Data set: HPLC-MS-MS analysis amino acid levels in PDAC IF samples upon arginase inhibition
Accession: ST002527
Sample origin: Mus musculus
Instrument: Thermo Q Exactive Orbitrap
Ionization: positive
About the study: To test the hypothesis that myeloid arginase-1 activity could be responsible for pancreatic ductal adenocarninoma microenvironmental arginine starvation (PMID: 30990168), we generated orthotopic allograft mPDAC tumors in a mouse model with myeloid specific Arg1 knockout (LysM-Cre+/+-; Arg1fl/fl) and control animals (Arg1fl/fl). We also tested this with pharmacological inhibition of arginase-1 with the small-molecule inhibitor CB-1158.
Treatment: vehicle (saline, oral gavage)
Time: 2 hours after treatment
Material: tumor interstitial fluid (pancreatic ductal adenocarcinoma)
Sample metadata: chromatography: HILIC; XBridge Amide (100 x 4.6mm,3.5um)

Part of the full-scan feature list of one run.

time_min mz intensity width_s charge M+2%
7.21 82.945 1.9e5 14 - -
7.21 271.096 1.7e5 20 - -
7.21 139.107 1.5e5 16 - -
7.21 418.205 1.4e5 9 - -
7.21 381.179 7.6e4 6 - -
7.21 136.076 5.8e4 14 - -
7.21 94.062 5.7e4 21 - -
7.21 120.103 5.3e4 30 - -
7.21 118.117 4.5e4 13 - -
7.21 162.076 3.9e4 17 - -
7.23 139.113 8.1e5 14 - -
7.23 339.132 7.8e5 10 1 -
7.23 155.087 3.7e5 16 - -
7.23 305.162 2.9e5 10 - -
7.23 91.107 2.0e5 20 - -
7.23 139.178 2.0e5 20 - -
7.23 101.107 8.5e4 10 - -
7.23 415.211 7.1e4 14 - -
7.25 132.106 8.1e5 20 - -
7.25 166.950 6.2e5 31 - -
7.25 146.117 5.9e5 9 - -
7.25 140.125 5.8e5 17 - -
7.25 317.218 4.0e5 7 1 -
7.25 132.094 3.3e5 13 - -
7.25 259.165 2.7e5 9 - -
7.25 132.158 2.5e5 9 - -
7.25 223.034 2.2e5 9 - -
7.25 332.146 1.9e5 6 - -
7.25 318.190 1.7e5 15 - -
7.25 260.990 1.6e5 9 - -
7.25 279.133 1.5e5 11 - -
7.25 245.016 1.4e5 7 - -
7.25 339.163 1.0e5 7 - -
7.25 217.118 9.9e4 7 - -
7.25 152.975 9.1e4 14 - -
7.25 276.963 8.8e4 7 - -
7.25 127.123 8.5e4 33 - -
7.25 267.989 6.2e4 20 - -
7.25 127.016 6.1e4 7 - -
7.25 436.253 5.4e4 29 - -
